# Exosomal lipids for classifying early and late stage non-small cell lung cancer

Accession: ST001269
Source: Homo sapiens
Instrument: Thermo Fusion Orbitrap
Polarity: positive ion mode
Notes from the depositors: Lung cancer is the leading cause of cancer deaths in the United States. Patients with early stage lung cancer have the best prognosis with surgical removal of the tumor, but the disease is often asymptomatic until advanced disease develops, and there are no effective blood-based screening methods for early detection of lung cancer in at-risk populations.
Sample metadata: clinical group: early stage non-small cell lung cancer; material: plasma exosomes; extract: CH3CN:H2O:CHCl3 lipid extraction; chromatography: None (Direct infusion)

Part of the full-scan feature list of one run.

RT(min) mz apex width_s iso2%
7.68 433.331 5.1e4 38 -
7.68 362.330 4.9e4 118 -
7.77 881.757 2.4e5 48 -
7.77 779.593 8.5e4 97 -
7.77 446.888 6.0e4 54 -
7.77 341.361 5.2e4 118 -
7.77 875.710 4.7e4 38 -
7.77 836.616 4.5e4 27 -
7.77 601.192 4.2e4 54 -
7.86 388.394 5.8e4 43 -
7.86 367.376 4.5e4 59 -
7.95 777.123 5.1e4 43 -
7.95 670.650 4.8e4 70 -
7.95 644.625 4.5e4 38 -
8.22 372.105 5.4e4 48 -
8.22 358.308 5.1e4 92 -
8.22 539.162 4.6e4 75 -
8.31 446.123 6.9e4 167 -
8.31 883.764 5.1e4 162 -
8.40 546.366 1.1e5 296 -
8.40 708.130 9.6e4 377 -
8.40 557.368 6.7e4 124 -
8.40 811.669 6.6e4 48 -
8.40 700.466 6.3e4 38 -
8.40 832.545 5.2e4 59 -
8.40 485.290 4.8e4 43 -
8.49 338.342 1.0e7 70 -
8.49 848.770 6.4e5 81 -
8.49 898.786 4.3e5 199 -
8.49 664.438 6.5e4 113 -
8.49 332.292 5.4e4 118 -
8.49 612.414 5.1e4 54 -
8.49 259.282 4.8e4 32 -
8.49 263.164 4.5e4 32 -
8.58 300.202 2.9e5 22 -
8.58 532.025 7.7e4 145 -
8.58 576.385 7.7e4 32 -
8.58 568.625 7.2e4 92 -
8.58 391.230 5.7e4 43 -
8.58 297.170 5.5e4 48 -
8.58 876.570 5.5e4 48 -
8.58 533.341 5.1e4 32 -
8.58 731.606 5.1e4 27 -
8.58 386.326 4.7e4 81 -
8.58 346.222 4.6e4 65 -
8.58 868.739 4.5e4 38 -
8.67 223.096 5.1e4 54 -
8.67 278.211 4.4e4 59 -
8.85 777.123 7.4e4 97 -
8.85 890.817 5.9e4 151 -
8.85 490.869 4.6e4 59 -
8.94 300.202 3.3e5 75 -
8.94 1212.605 6.5e4 54 -
8.94 238.144 4.6e4 43 -
9.03 223.169 4.3e4 38 -
9.12 596.899 5.4e4 97 -
9.12 280.097 5.3e4 32 -
9.12 695.499 4.3e4 59 -
9.21 879.820 1.4e5 59 -
9.21 590.392 1.1e5 48 -
9.21 579.381 7.6e4 108 -
9.21 703.867 6.5e4 75 -
9.21 611.184 5.5e4 113 -
9.21 528.912 5.2e4 118 -
9.21 231.159 4.2e4 38 -
9.39 1212.587 7.0e4 43 -
9.48 338.342 9.1e6 70 -
9.48 848.770 6.0e5 27 -
9.48 531.468 5.9e4 54 -
9.48 722.479 5.7e4 43 -
9.48 547.404 5.0e4 54 -
9.48 719.854 4.4e4 48 -
9.48 356.069 3.9e4 38 -
9.57 232.908 5.9e4 48 -
9.57 736.857 5.5e4 97 -
9.57 696.847 4.7e4 43 -
9.66 424.897 5.9e4 151 -
9.66 446.123 4.8e4 43 -
9.75 505.425 6.1e4 32 -
9.75 327.217 5.7e4 65 -
9.75 788.518 5.2e4 38 -
9.84 974.813 4.7e4 38 -
